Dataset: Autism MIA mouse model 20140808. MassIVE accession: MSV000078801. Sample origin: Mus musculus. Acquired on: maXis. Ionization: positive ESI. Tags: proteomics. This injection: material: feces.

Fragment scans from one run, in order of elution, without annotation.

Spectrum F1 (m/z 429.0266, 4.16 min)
104.1065 27
132.9854 30
139.0067 26
144.9917 24
163.0146 26
163.0730 24
182.9714 28
188.9912 78
191.0167 24
206.9966 24
216.9759 54
218.0692 27
234.9882 68
236.0246 24
236.9981 100
272.1604 28
362.9945 56
390.9991 52

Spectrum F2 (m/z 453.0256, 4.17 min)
82.9727 20
143.1111 17
143.9997 17
149.9854 17
156.9934 19
167.0126 18
169.0094 17
189.0041 67
190.0067 17
212.0092 55
221.0095 16
246.0665 19
261.0444 16
308.0177 100
308.1264 21
310.0238 16
349.0452 18
423.0064 28

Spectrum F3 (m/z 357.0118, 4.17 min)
118.0613 36
138.9974 32
144.0093 32
146.0206 31
149.0808 31
162.0184 31
164.0724 60
168.0362 42
182.9929 40
189.0008 36
199.0779 32
209.0184 38
212.0088 64
221.0052 34
227.0030 44
308.0237 100
350.6519 47
355.0107 40

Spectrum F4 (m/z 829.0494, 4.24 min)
236.9971 11
252.9665 24
270.9740 19
340.9771 14
345.9669 11
382.9761 13
429.0358 11
430.9926 14
444.9886 100
445.9910 24
446.9602 17
447.0061 17
450.9959 13
451.0274 11
537.9975 13
637.0163 46
639.0022 20
640.0022 13

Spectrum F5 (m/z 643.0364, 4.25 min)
146.0086 19
153.0103 17
179.9981 23
184.0489 16
189.0030 45
200.0161 16
210.0604 19
212.0043 24
221.0065 16
262.0316 16
308.0205 100
309.0239 29
309.0472 18
333.2067 17
353.9849 20
403.0632 18
406.0388 21
452.0612 18

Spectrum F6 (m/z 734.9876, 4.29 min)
127.0275 44
137.9890 55
194.9920 53
215.0263 51
261.2696 51
308.1791 45
313.9762 46
315.0835 52
322.9786 45
346.9647 47
351.0024 53
381.0298 63
444.9914 57
540.0570 49
542.9592 100
544.9401 59
565.0287 48
623.0168 55

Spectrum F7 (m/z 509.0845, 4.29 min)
201.0440 19
213.0394 22
215.0409 19
219.0042 19
234.0647 18
244.0839 19
289.0566 31
315.0623 26
317.0528 100
318.0536 38
319.0677 24
319.1307 19
320.1048 23
325.9442 18
326.9933 18
405.0021 18
411.1518 22
423.0070 25

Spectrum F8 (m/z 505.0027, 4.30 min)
100.9897 31
129.0208 30
173.0714 39
191.0032 32
192.9952 33
193.0311 29
206.0168 33
209.0388 34
213.0104 46
215.0146 31
310.0217 38
311.0516 36
312.0095 30
317.0545 100
376.0894 30
390.9838 32
391.1214 38
407.0304 48

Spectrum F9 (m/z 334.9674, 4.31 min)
122.0592 32
123.0520 35
128.0379 46
145.0110 30
145.0493 38
151.0003 41
187.0800 32
192.0571 38
214.2252 29
235.0106 44
236.9967 40
253.0273 30
256.0760 40
301.1338 39
314.9670 30
316.1715 34
317.0500 100
318.0624 34

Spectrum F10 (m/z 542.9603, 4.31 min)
156.0632 44
166.9684 46
168.0183 45
189.0488 44
201.0468 67
216.9521 48
259.0150 50
261.0427 49
276.9710 45
278.0211 46
305.0316 57
349.0162 100
350.9353 51
351.0130 71
351.0769 46
355.0164 73
390.0957 45
431.0050 52

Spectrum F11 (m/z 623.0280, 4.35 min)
142.1683 37
169.0068 39
184.9997 40
229.0224 36
236.9968 99
300.0132 39
315.0765 96
317.0555 55
330.9840 40
331.0407 77
334.0494 40
341.9859 39
349.0565 54
391.0081 52
409.0140 43
410.0232 80
429.0169 100
430.9897 63

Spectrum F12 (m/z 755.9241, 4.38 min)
270.9612 49
315.0807 58
317.0614 58
323.9912 60
326.9998 79
335.9954 53
367.9840 100
368.9901 69
370.9988 83
420.5057 52
423.0145 65
449.9586 50
460.9533 54
468.9797 50
472.0014 65
472.9972 60
519.0215 70
562.0222 63

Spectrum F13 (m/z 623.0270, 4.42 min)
235.0086 28
236.9980 79
239.9789 26
241.9605 28
269.0485 29
287.0487 64
315.0809 85
331.0414 93
349.0279 36
408.0368 25
409.0300 52
410.0100 25
412.9760 25
429.0115 100
430.0091 51
430.9971 45
432.0010 41
432.9950 25

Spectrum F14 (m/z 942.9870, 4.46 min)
160.0586 68
215.0144 79
293.1014 65
315.0817 100
407.0493 75
414.9582 36
448.8908 42
460.9565 60
461.8159 40
462.9661 55
478.9628 37
558.9382 37
652.9899 36
750.9536 60
751.9556 41
753.0537 71
753.0663 45
816.8745 40

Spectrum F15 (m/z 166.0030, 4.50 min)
87.8829 62
92.9898 63
97.9908 75
111.0014 83
114.9748 56
115.0175 48
115.9962 64
121.0704 56
122.9725 54
123.1180 49
124.9877 65
129.0094 67
133.9989 63
134.0213 73
140.9849 79
143.0049 100
150.0389 69
158.9973 72

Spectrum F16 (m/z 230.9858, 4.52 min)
83.9774 18
116.9448 18
118.0721 18
124.9984 18
144.0144 19
153.0098 33
166.0042 39
170.9927 20
180.0022 77
185.1025 21
189.0012 100
192.0046 18
198.0120 45
199.0134 19
200.0108 18
212.0104 40
215.0174 19
221.0106 58

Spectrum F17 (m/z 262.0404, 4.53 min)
130.0413 21
132.1084 22
133.0012 21
139.0000 29
148.0460 24
150.9635 23
166.0280 25
173.0091 25
175.0306 100
176.0108 25
176.0320 22
181.0641 34
182.9768 21
188.9967 21
199.9936 22
212.0156 23
213.0044 21
216.9888 29

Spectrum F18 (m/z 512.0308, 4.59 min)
175.0267 34
181.9965 25
196.0122 24
208.9961 25
212.0103 25
231.9994 29
299.1804 25
318.1092 25
319.0062 61
320.0007 100
321.0267 26
333.9841 30
374.9735 31
404.9859 55
415.0147 37
415.4933 25
416.0128 30
446.9600 33

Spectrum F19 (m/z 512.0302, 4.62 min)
129.0209 20
147.0332 19
173.0094 21
175.0183 56
176.0243 20
214.9769 20
231.9988 43
232.9892 19
264.0864 19
302.9967 20
317.0576 20
319.0044 100
319.0397 33
319.1381 20
320.9932 21
321.0378 19
415.0314 21
472.1680 19

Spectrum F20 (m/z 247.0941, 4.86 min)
123.0455 55
124.9952 100
153.0671 44
154.0799 54
159.0219 43
160.0599 49
161.0128 57
162.0186 44
162.0920 48
168.9786 54
170.0115 53
176.9911 49
183.0928 44
193.0312 48
219.0396 44
225.0304 58
226.9914 47
227.0993 46

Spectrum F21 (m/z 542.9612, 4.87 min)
215.0131 77
239.0443 58
267.9651 51
284.9601 42
312.9378 44
314.9037 42
348.0175 44
348.0509 45
349.0123 61
350.0235 44
353.0229 100
354.0228 44
359.0200 42
416.0085 42
418.9418 49
419.8744 44
433.5311 53
437.9558 45

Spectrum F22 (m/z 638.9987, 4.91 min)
270.9634 43
325.9405 46
328.8981 47
358.9858 50
376.4557 49
376.8648 50
409.0497 50
439.0630 48
444.9857 95
446.0445 48
448.9932 54
450.0851 44
451.0026 100
451.0720 54
451.4825 48
451.5163 45
500.9234 43
507.8810 51

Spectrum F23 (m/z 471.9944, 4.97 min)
60.9699 30
165.0624 32
181.9914 31
195.0338 30
222.0013 35
239.9977 31
275.0784 50
278.0464 31
282.1577 35
290.0156 100
327.0019 38
336.0001 61
337.9755 31
377.0257 61
403.9747 30
414.9549 30
422.9830 49
423.9859 32

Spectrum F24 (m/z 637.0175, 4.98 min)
132.9830 53
208.9899 52
252.9610 74
276.9645 57
286.9776 49
312.9799 100
351.3452 50
437.9473 57
443.9732 81
444.9893 62
445.9931 54
446.0363 81
446.4689 53
450.9753 83
453.0135 52
496.9928 50
516.9147 50
555.3013 55

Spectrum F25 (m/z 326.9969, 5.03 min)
116.0692 40
144.9774 38
148.9912 41
160.9944 63
162.9906 56
170.9824 43
185.0094 66
187.9801 44
195.9805 49
212.0171 46
228.9969 44
230.9765 100
241.9853 81
248.9900 67
252.0383 37
269.9378 42
311.1252 41
327.0005 39

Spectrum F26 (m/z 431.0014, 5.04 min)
151.8174 37
175.0294 44
236.9979 97
237.9952 100
238.0681 38
247.9669 39
277.0538 41
291.0964 46
298.9604 38
317.1127 47
326.9924 47
331.0472 39
334.9661 51
343.0423 39
363.1837 47
390.4610 38
404.9820 43
423.0071 40

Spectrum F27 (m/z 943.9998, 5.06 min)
211.9989 42
215.0195 48
259.9152 47
315.1155 59
345.0859 39
390.9272 54
460.9427 100
467.9732 43
478.9649 41
564.9109 53
611.9886 44
652.9691 47
699.0052 44
748.9256 44
752.9469 44
755.2949 46
783.2496 42
801.4238 40

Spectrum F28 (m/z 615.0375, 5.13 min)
140.9863 44
169.0017 29
193.8579 32
205.0332 31
215.0154 33
225.9827 31
234.0402 36
239.9881 36
248.9891 69
257.9056 34
305.0349 35
324.1459 36
326.9902 36
370.9512 31
423.0030 100
423.5106 34
424.0097 30
493.9782 33

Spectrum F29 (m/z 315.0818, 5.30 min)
92.1042 26
143.0025 45
153.9860 30
183.9978 28
187.9895 25
223.1966 24
231.9582 25
231.9949 29
234.9995 26
239.9820 26
248.9918 32
266.9687 43
269.9607 24
276.9031 31
277.9348 26
296.8997 30
313.0361 28
315.0782 100

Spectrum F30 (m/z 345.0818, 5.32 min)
154.9894 27
189.0090 23
189.9274 29
228.9758 24
229.9999 24
239.9831 27
247.1409 22
248.9949 49
263.0015 26
265.9020 27
268.0073 28
272.0884 24
299.9307 25
305.2955 31
306.9969 26
318.1262 25
327.0040 29
345.0823 100

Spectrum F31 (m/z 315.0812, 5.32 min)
115.0069 41
122.9770 38
124.9971 43
125.9964 40
188.9968 61
190.0672 42
205.0162 38
206.9568 40
226.0874 38
230.9859 48
232.9708 40
250.9522 42
265.9993 39
266.8854 47
276.9036 72
276.9271 39
281.9103 46
294.9163 100

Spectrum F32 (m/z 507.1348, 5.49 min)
196.9823 37
226.0995 30
253.1254 34
270.9876 30
292.9673 38
324.9757 42
370.9247 34
377.4674 32
391.1962 30
413.9305 30
419.9720 31
455.9554 41
461.9489 34
467.9902 36
472.9900 42
488.2018 37
504.8699 37
507.1284 100

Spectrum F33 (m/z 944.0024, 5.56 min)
150.8509 16
215.0158 18
263.0172 14
345.0751 23
525.1787 16
558.9279 19
600.8619 14
617.9781 14
660.9536 16
713.9122 15
750.8947 18
750.9437 18
762.2269 15
798.9684 15
813.9775 15
819.3815 14
839.4355 16
943.9996 100

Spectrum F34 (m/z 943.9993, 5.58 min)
120.1074 33
274.0071 11
285.0370 87
446.9854 48
607.9607 85
656.8915 59
706.2196 11
733.9647 69
749.2292 63
752.0511 41
756.9449 69
805.5081 80
822.3792 100
840.8140 78
867.6688 70
875.9588 28
881.2693 35
929.9797 28

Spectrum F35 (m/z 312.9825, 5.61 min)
74.8864 44
130.9978 36
188.0222 37
192.0874 34
193.0255 33
203.1329 38
212.0161 34
214.9738 33
230.9599 34
233.9673 38
239.9943 40
254.0626 45
266.9831 47
276.9066 100
278.9368 48
280.9196 41
296.9179 34
305.1045 35

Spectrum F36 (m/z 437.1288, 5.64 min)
140.0731 33
146.1312 36
159.0957 49
193.0529 32
283.9603 36
284.8992 33
297.0139 34
305.1042 33
324.0976 39
342.0482 41
344.1550 37
351.0839 36
361.1172 50
371.1386 35
375.1486 32
379.1995 39
434.2966 40
437.1251 100

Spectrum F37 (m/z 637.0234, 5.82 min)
239.9789 39
242.9730 39
323.0679 42
340.9793 45
351.0277 43
370.9706 42
441.5123 60
441.9887 67
444.0331 50
444.1161 70
444.9961 100
446.9034 41
450.9746 44
452.9499 44
464.9771 56
476.9931 41
502.4734 45
567.4465 49

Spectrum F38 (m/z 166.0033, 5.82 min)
94.9889 86
97.0075 77
101.9933 89
106.9602 100
111.0035 74
114.0005 85
115.0103 70
115.9921 73
124.9798 88
126.9669 71
133.9984 82
137.9563 80
139.0013 89
142.0357 82
143.9808 83
146.0157 77
152.9588 74
158.9977 71

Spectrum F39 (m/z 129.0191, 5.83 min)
105.0697 100
112.1041 23
116.9341 49
117.0115 49

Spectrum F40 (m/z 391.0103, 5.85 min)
127.0408 37
144.9989 40
160.9950 38
198.0748 48
199.0387 38
212.0073 38
215.0141 100
220.9799 52
221.0302 37
230.9779 37
252.9944 46
258.9764 39
279.7243 42
284.9531 42
307.9450 42
358.1497 57
375.1180 44
389.0946 45

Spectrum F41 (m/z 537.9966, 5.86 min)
196.9877 47
249.0544 59
276.9708 48
344.7641 58
346.9866 51
347.1001 54
349.0570 57
379.9745 50
420.0450 56
425.0356 45
431.1574 46
441.9804 73
445.0327 47
451.4849 100
451.9936 57
482.0960 47
491.9517 50
521.1453 49

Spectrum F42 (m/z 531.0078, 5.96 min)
130.0460 51
200.0388 56
206.0396 58
212.9872 50
215.0110 46
262.9597 52
316.0019 50
323.7903 50
341.0161 54
342.6963 57
347.9814 53
369.0925 48
374.9951 100
431.7319 54
443.9921 50
444.4838 50
459.0473 48
468.0159 62

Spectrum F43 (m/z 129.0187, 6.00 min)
100.9597 95
114.0897 72
116.9319 78
118.0095 67
118.9250 62
123.0763 100

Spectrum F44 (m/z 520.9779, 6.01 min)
124.9909 16
142.9828 14
161.9881 16
168.9940 14
186.9916 18
204.0635 16
218.9865 15
248.9959 25
326.9972 100
327.3997 15
328.0005 17
329.1379 15
335.9984 25
361.0232 17
363.9609 15
423.0055 51
423.5031 34
424.0304 30

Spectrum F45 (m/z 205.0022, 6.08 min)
98.9893 65
119.9527 72
124.0198 60
126.0163 79
132.9942 77
140.9863 65
141.0206 80
153.0225 75
157.0282 67
158.0164 70
158.1402 65
168.9885 65
172.0092 100
179.0654 79
184.9736 68
194.9777 65
202.9881 65
203.1354 64

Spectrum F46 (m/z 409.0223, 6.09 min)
98.9736 4
145.0050 4
163.0213 6
172.9998 6
203.0513 6
215.0164 100
216.0151 11
216.0444 5
229.0291 14
235.0026 5
301.0063 5
310.1579 4
319.0267 11
320.0238 4
331.3982 4
391.0089 8
392.1464 4
409.0230 16

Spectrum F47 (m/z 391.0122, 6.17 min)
151.0443 38
177.0943 38
184.0708 44
184.9729 44
196.9713 39
207.0141 44
214.0973 46
215.0211 100
231.9947 43
249.9624 47
286.9792 40
288.9990 80
313.0117 41
318.1193 39
325.0726 40
343.0020 38
352.0726 48
363.9706 40

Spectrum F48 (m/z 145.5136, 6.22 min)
98.0971 41
102.0052 41
115.9708 94
121.9075 40
124.0996 38
124.9775 84
126.9689 39
128.1053 36
129.0061 50
129.0195 62
129.9982 70
130.0254 31
133.9761 100
134.0051 44
134.9390 43
140.9813 35
142.9829 78
143.0100 38

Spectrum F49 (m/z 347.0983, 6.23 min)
140.9924 49
156.1400 56
159.0380 51
161.1059 58
164.9778 61
192.1147 50
212.0111 97
213.9602 53
214.9910 50
227.9747 50
230.9790 80
239.9865 69
248.9835 54
251.0021 58
253.0270 50
263.0561 100
264.1287 59
347.1016 77

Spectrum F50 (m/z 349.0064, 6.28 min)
159.0319 63
203.0704 45
230.9786 46
239.9819 75
248.9927 100
253.0272 42
254.9886 35
258.0014 36
262.0252 44
262.9789 45
268.0364 37
277.9479 42
287.9078 45
295.0878 36
305.0522 39
312.9902 36
328.0078 39
336.0012 37

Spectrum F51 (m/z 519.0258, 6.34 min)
194.9750 16
203.9922 24
206.0021 19
217.9927 17
230.9741 44
239.9883 43
248.9931 35
318.1079 20
326.9901 27
327.9873 26
328.0078 32
328.9913 18
336.0010 54
414.9659 17
423.0075 100
423.5117 37
453.9568 17
478.9485 18

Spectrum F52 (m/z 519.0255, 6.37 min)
195.1027 18
204.0002 26
205.0003 18
210.0688 20
217.9868 18
230.9810 47
248.9897 27
295.2139 18
326.9907 68
328.9985 17
330.1609 17
336.0008 38
405.0018 26
423.0092 100
423.5153 19
424.0122 44
470.6902 18
512.4747 17

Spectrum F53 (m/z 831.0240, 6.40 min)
258.9857 42
270.9654 39
358.9848 45
393.1643 34
402.0057 38
428.9489 44
428.9605 35
444.9932 100
445.0632 34
446.9827 65
449.4730 35
464.9749 56
550.5218 36
603.6388 37
637.0108 87
639.0056 86
649.9985 34
657.0093 43

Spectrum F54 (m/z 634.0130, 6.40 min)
217.0249 31
247.9571 32
258.9471 38
267.9743 36
288.9882 35
338.1062 30
354.9781 53
378.9865 43
379.6913 33
409.0330 32
416.9572 30
438.9790 33
442.5110 40
443.0243 31
444.9862 56
450.9902 100
452.4829 31
464.9616 36

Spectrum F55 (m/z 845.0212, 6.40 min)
222.9587 38
237.0030 38
309.0764 36
343.1007 36
376.1042 41
420.5011 38
426.4630 39
462.0497 37
482.9779 44
532.0135 38
555.0052 36
558.9635 46
558.9958 38
640.4827 41
652.9947 100
750.9985 43
753.1361 43
808.0072 40

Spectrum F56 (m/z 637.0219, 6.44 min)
166.9656 67
218.0338 45
288.9984 45
317.0061 44
346.9901 44
428.9387 50
436.0429 46
440.9710 53
441.9802 70
442.1428 52
442.4928 81
444.9872 100
445.1067 49
445.9768 59
450.9800 75
451.9785 66
466.9643 48
542.9667 44

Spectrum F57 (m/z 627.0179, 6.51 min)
215.0155 52
249.9947 37
262.9995 36
338.9772 56
342.0262 62
431.4794 37
431.9913 88
432.9959 48
433.9774 53
434.5050 61
434.9839 73
437.0318 38
437.0697 71
438.9807 100
439.9923 52
451.9915 39
530.0188 52
532.0092 37

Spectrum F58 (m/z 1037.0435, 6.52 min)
460.9553 98
462.3031 27
466.9736 46
467.0394 26
471.6530 34
473.6892 28
478.9686 100
479.0359 43
556.0177 28
558.9379 31
562.1014 28
599.2357 35
652.9821 72
656.0099 39
692.9870 34
845.0144 74
846.0067 46
846.0472 30

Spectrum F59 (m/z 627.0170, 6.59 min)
222.1344 37
238.9698 100
248.9832 60
259.9534 38
301.0346 54
304.9922 53
306.9738 41
313.9092 40
335.9848 53
420.9708 54
422.9927 38
431.9964 38
433.9759 41
434.9867 55
435.5038 54
436.9803 39
438.9749 88
531.0004 53

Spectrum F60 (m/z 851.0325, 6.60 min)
215.0202 100
215.0430 60
225.1944 46
276.9565 47
405.0276 52
453.9364 60
466.9754 49
467.0203 53
468.9410 75
469.0143 58
470.9283 48
551.9559 89
551.9979 58
563.5030 51
564.9568 48
566.9437 49
656.9871 63
659.0025 74

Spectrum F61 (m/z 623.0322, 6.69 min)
122.8866 24
132.9841 25
187.9785 24
189.9794 24
230.9749 38
236.9980 96
238.9686 41
239.9634 40
247.9737 34
301.0091 37
334.9819 100
335.9790 53
336.9845 36
409.0195 69
428.9740 32
429.0187 30
430.9922 62
431.9937 54

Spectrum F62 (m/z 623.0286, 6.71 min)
157.0184 18
175.0203 31
211.9754 27
216.9724 23
221.9890 18
236.9980 86
238.9607 35
239.9633 32
334.9789 45
335.9826 34
409.0168 38
423.0065 33
430.0733 33
430.9953 100
431.9954 36
433.0011 28
433.9843 23
434.9931 28

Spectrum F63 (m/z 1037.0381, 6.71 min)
215.0144 32
460.9528 26
460.9579 23
461.9462 27
462.9558 29
466.9682 38
478.9642 100
480.9517 23
652.9764 68
653.9772 34
654.0168 29
654.9999 34
656.9561 29
659.0077 26
753.4860 21
845.0037 81
846.0129 24
847.0264 26

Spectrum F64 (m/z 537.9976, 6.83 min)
124.9930 33
126.9714 33
207.0340 31
215.0612 32
227.0571 34
248.0310 32
253.8313 32
254.0404 31
267.9747 32
308.1127 33
344.0558 60
345.0800 100
347.0868 47
350.1125 32
423.9977 49
441.7295 36
442.9883 31
443.1557 32

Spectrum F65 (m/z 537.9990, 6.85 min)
137.0561 43
181.0480 53
215.0698 48
218.9157 45
236.0338 46
249.0604 53
251.1360 51
253.0246 46
253.1188 61
257.0632 45
265.0983 53
343.0323 57
345.0702 63
345.9965 44
346.0797 55
349.0416 100
443.1596 46
522.1534 45

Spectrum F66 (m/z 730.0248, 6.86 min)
332.9854 38
345.9644 54
354.9695 54
363.9836 63
365.9930 32
441.9863 47
442.5028 31
443.4736 35
444.4694 34
450.9880 75
451.3217 34
451.4681 71
531.0192 31
531.4958 54
534.0063 34
537.9935 100
538.4915 57
538.9887 92

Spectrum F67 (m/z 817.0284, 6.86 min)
187.0228 38
239.9664 36
256.9736 52
273.9972 36
334.9731 38
363.9758 41
409.0103 69
412.9475 42
429.0172 59
430.9894 50
438.9778 68
527.5836 42
529.7461 41
531.0021 97
531.0438 49
531.5056 100
533.0280 44
624.9757 37

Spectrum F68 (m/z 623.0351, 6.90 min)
169.0145 24
202.9712 19
236.9981 100
238.9639 27
247.9842 19
248.9692 24
334.9808 77
336.9802 24
338.9811 20
409.0158 29
410.0205 22
412.9794 21
429.0256 27
430.0172 20
430.9919 98
431.4974 21
431.9999 21
432.9863 33

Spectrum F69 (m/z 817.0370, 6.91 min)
258.0363 47
340.9928 80
347.9823 62
409.0087 53
412.9721 58
420.9664 62
430.9940 91
434.0108 41
435.4963 43
436.9915 52
438.9830 60
529.9910 43
530.4988 43
530.9973 100
531.4896 92
531.9961 43
532.5314 45
533.0019 82

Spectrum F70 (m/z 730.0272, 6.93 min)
179.9875 23
215.0145 24
247.0505 23
256.9771 22
323.1249 22
343.0568 22
343.9523 22
345.9641 28
352.1990 28
441.9775 55
446.4900 23
451.4782 30
452.9896 24
531.0076 45
537.9933 100
538.0714 24
538.4869 38
539.0037 35

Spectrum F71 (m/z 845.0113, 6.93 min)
215.0195 93
248.9791 39
319.9942 46
347.9614 46
456.9660 40
457.0007 78
461.4699 47
461.5511 50
463.9477 40
464.9604 70
465.0264 46
465.5042 42
465.9633 62
653.0021 40
654.9675 50
656.9937 100
657.0751 45
808.0024 59

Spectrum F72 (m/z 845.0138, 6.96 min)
212.0191 39
331.9489 46
362.4377 40
386.0768 36
398.7718 37
404.4502 39
454.9709 42
460.9597 42
462.9227 77
464.9604 58
465.9664 54
557.0129 37
560.5099 39
563.0691 39
615.0125 42
654.9498 38
656.9970 100
808.0237 70

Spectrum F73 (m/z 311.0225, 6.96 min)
112.9999 33
124.9935 38
129.0219 41
134.0037 46
143.0123 33
144.0095 42
158.9954 36
170.0011 34
180.0022 76
181.0041 55
189.0059 100
212.0077 49
213.0101 53
214.0164 31
221.0141 42
223.0226 33
269.0110 32
276.0836 32

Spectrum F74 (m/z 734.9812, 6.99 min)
256.9710 50
270.1176 47
286.9843 53
323.1323 54
352.9534 49
353.1552 47
353.9291 47
353.9582 61
356.9995 52
411.7083 52
434.9937 100
443.9832 51
447.9953 48
449.4703 47
450.5114 47
450.9842 54
539.5038 49
544.7203 47
